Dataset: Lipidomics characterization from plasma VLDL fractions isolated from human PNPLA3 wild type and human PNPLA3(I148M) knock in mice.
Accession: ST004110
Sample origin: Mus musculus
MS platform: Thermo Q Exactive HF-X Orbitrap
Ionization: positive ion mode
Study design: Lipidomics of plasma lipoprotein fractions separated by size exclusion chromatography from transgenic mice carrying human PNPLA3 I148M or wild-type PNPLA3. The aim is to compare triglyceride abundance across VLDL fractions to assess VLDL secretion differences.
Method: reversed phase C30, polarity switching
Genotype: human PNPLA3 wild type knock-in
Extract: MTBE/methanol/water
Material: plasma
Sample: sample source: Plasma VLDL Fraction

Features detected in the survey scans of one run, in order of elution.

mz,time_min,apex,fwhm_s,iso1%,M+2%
244.141,19.61,1.8e5,290,-,-
871.679,19.61,1.8e5,21,-,-
248.187,19.61,1.8e5,76,-,-
214.180,19.61,1.7e5,155,-,-
421.352,19.61,1.6e5,28,-,-
414.270,19.61,1.6e5,62,-,-
364.305,19.61,1.5e5,21,-,-
240.153,19.61,1.4e5,28,-,-
875.756,19.61,1.4e5,23,-,-
264.181,19.61,1.4e5,30,-,-
226.951,19.62,3.2e5,237,-,-
1013.701,19.62,1.9e5,5,-,-
337.160,19.62,1.9e5,93,-,-
740.579,19.62,1.7e5,28,-,-
365.192,19.62,1.4e5,26,-,-
248.112,19.62,1.3e5,11,-,-
251.125,19.62,1.2e5,17,-,-
562.576,19.64,1.6e5,10,-,-
261.242,19.64,1.5e5,90,-,-
320.256,19.64,1.5e5,41,-,-
309.167,19.64,1.4e5,20,-,-
378.321,19.64,1.3e5,14,-,-
325.198,19.65,2.0e5,396,-,-
331.209,19.65,1.6e5,103,-,-
367.171,19.65,1.3e5,11,-,-
872.684,19.65,1.3e5,7,-,-
240.108,19.65,1.3e5,21,-,-
215.079,19.67,3.5e5,227,-,-
633.631,19.67,2.3e5,103,-,-
323.219,19.67,1.8e5,34,-,-
816.709,19.68,4.5e5,11,49,-
255.218,19.68,2.1e5,342,-,-
321.264,19.68,1.5e5,12,-,-
432.238,19.68,1.3e5,15,-,-
897.695,19.70,4.5e5,10,54,-
963.777,19.70,1.9e5,6,-,-
210.085,19.70,1.6e5,15,-,-
1018.787,19.70,1.6e5,4,-,-
661.662,19.70,1.3e5,15,-,-
821.663,19.71,1.6e5,4,-,-
510.404,19.71,1.4e5,23,-,-
291.254,19.71,1.4e5,11,-,-
341.157,19.71,1.3e5,10,-,-
266.197,19.73,2.3e5,170,-,-
278.160,19.73,1.4e5,25,-,-
659.514,19.73,1.3e5,19,-,-
429.319,19.73,1.2e5,8,-,-
356.285,19.74,2.2e5,178,-,-
308.243,19.74,2.0e5,241,-,-
209.165,19.74,1.5e5,19,-,-
266.173,19.76,2.3e5,175,-,-
917.745,19.76,2.1e5,6,-,-
265.004,19.76,1.5e5,16,-,-
814.716,19.76,1.4e5,9,-,-
261.196,19.76,1.3e5,4,-,-
890.725,19.77,1.7e5,4,-,-
513.420,19.77,1.6e5,21,-,-
743.678,19.77,1.4e5,11,-,-
203.150,19.77,1.3e5,19,-,-
281.160,19.78,1.4e5,107,-,-
517.257,19.80,3.7e5,115,-,-
280.176,19.80,1.9e5,215,-,-
213.171,19.80,1.7e5,23,-,-
453.325,19.80,1.4e5,11,-,-
301.126,19.80,1.3e5,11,-,-
321.204,19.80,1.2e5,9,-,-
989.702,19.81,4.8e5,5,57,-
791.692,19.81,2.3e5,31,-,-
242.187,19.81,2.0e5,4,-,-
437.193,19.81,2.0e5,84,-,-
770.690,19.81,1.9e5,100,-,-
340.332,19.81,1.7e5,91,-,-
475.394,19.81,1.3e5,7,-,-
286.238,19.81,1.2e5,9,-,-
235.130,19.83,2.6e5,441,-,-
219.086,19.83,2.0e5,135,-,-
224.787,19.83,1.8e5,27,-,-
257.172,19.83,1.5e5,42,-,-
329.157,19.83,1.3e5,8,-,-
996.791,19.84,2.5e5,6,-,-
551.241,19.86,2.3e5,63,-,-
301.162,19.86,2.1e5,230,-,-
840.709,19.86,2.0e5,9,-,-
406.293,19.86,1.9e5,33,-,-
230.248,19.86,1.4e5,6,-,-
994.787,19.87,6.3e5,7,-,-
294.155,19.87,2.5e5,189,-,-
496.385,19.87,1.5e5,27,-,-
235.192,19.87,1.2e5,7,-,-
241.070,19.87,1.2e5,12,-,-
991.800,19.89,1.7e5,10,-,-
420.332,19.89,1.7e5,18,-,-
281.172,19.89,1.6e5,15,-,-
252.181,19.89,1.5e5,5,-,-
477.478,19.89,1.4e5,12,-,-
320.256,19.89,1.4e5,6,-,-
251.223,19.89,1.3e5,7,-,-
897.695,19.90,4.8e5,8,52,-
939.776,19.90,2.5e5,6,-,-
739.572,19.92,3.5e5,103,-,-
939.685,19.92,2.3e5,13,-,-
254.161,19.92,1.7e5,114,-,-
272.186,19.92,1.5e5,9,-,-
337.161,19.92,1.4e5,5,-,-
735.637,19.92,1.3e5,5,-,-
989.794,19.93,6.1e5,13,71,-
297.203,19.93,1.5e5,19,-,-
301.126,19.93,1.3e5,5,-,-
248.112,19.95,1.3e5,15,-,-
229.105,19.95,1.2e5,19,-,-
947.712,19.96,2.0e5,3,-,-
549.536,19.96,1.2e5,12,-,-
263.149,19.97,1.9e5,102,-,-
432.281,19.97,1.8e5,25,-,-
252.145,19.97,1.6e5,6,-,-
212.176,19.97,1.6e5,7,-,-
744.674,19.97,1.4e5,8,-,-
323.219,19.97,1.4e5,13,-,-
343.245,19.97,1.4e5,9,-,-
281.160,19.97,1.3e5,6,-,-
207.085,19.99,2.8e5,131,-,-
224.150,19.99,1.8e5,23,-,-
414.270,19.99,1.8e5,9,-,-
277.202,19.99,1.5e5,8,-,-
341.157,19.99,1.4e5,12,-,-
726.611,20.00,2.1e5,114,-,-
338.217,20.00,1.8e5,114,-,-
293.209,20.00,1.6e5,13,-,-
686.657,20.00,1.3e5,5,-,-
343.234,20.00,1.3e5,6,-,-
965.701,20.02,6.6e5,6,59,33
1020.802,20.02,3.0e5,7,70,-
1012.814,20.02,2.3e5,5,-,-
313.198,20.02,2.1e5,26,-,-
236.195,20.02,2.0e5,4,-,-
369.350,20.02,1.8e5,17,-,-
236.438,20.02,1.7e5,4,-,-
407.334,20.02,1.7e5,12,-,-
830.720,20.02,1.7e5,7,-,-
261.242,20.02,1.6e5,19,-,-
343.154,20.02,1.6e5,4,-,-
453.398,20.02,1.6e5,17,-,-
368.316,20.02,1.5e5,7,-,-
338.108,20.02,1.3e5,7,-,-
218.108,20.02,1.2e5,9,-,-
364.342,20.03,3.6e5,170,-,-
205.075,20.03,2.3e5,250,-,-
311.183,20.03,2.0e5,33,-,-
437.193,20.03,1.7e5,24,-,-
617.635,20.03,1.7e5,31,-,-
880.741,20.03,1.7e5,9,-,-
647.628,20.03,1.5e5,7,-,-
321.264,20.03,1.4e5,11,-,-
210.160,20.05,2.1e5,398,-,-
209.165,20.05,1.6e5,4,-,-
240.153,20.05,1.5e5,9,-,-
252.181,20.06,1.8e5,22,-,-
372.280,20.06,1.7e5,12,-,-
212.176,20.06,1.6e5,7,-,-
270.142,20.06,1.6e5,26,-,-
628.500,20.08,2.5e5,6,-,-
311.145,20.08,1.7e5,48,-,-
202.144,20.08,1.6e5,218,-,-
293.197,20.08,1.4e5,18,-,-
351.330,20.09,2.1e5,191,-,-
409.312,20.11,3.2e5,189,-,-
384.347,20.11,1.3e5,20,-,-
965.793,20.12,6.1e5,7,-,-
1065.826,20.12,3.9e5,6,75,-
453.325,20.12,2.0e5,10,-,-
248.124,20.12,1.9e5,200,-,-
373.183,20.12,1.7e5,79,-,-
212.139,20.12,1.6e5,14,-,-
814.714,20.12,1.5e5,14,-,-
246.120,20.12,1.4e5,8,-,-
647.627,20.12,1.4e5,6,-,-
939.777,20.14,2.9e5,6,-,-
847.680,20.14,2.3e5,20,-,-
740.578,20.14,1.9e5,12,-,-
252.145,20.14,1.6e5,15,-,-
967.799,20.14,1.5e5,4,-,-
973.727,20.15,5.4e5,5,86,-
923.712,20.15,4.4e5,7,84,-
452.358,20.15,1.9e5,275,-,-
214.050,20.15,1.8e5,8,-,-
210.085,20.15,1.6e5,7,-,-
362.151,20.17,4.4e5,497,-,-
374.303,20.17,4.0e5,109,-,-
1039.810,20.17,2.5e5,5,89,-
365.192,20.17,2.1e5,15,-,-
989.795,20.17,1.9e5,5,-,-
637.625,20.17,1.8e5,65,-,-
305.157,20.17,1.7e5,5,-,-
444.323,20.17,1.7e5,8,-,-
248.187,20.17,1.5e5,12,-,-
231.120,20.17,1.4e5,4,-,-
746.563,20.17,1.4e5,11,-,-
265.003,20.17,1.4e5,8,-,-
263.187,20.17,1.4e5,19,-,-
350.266,20.18,3.4e5,98,-,-
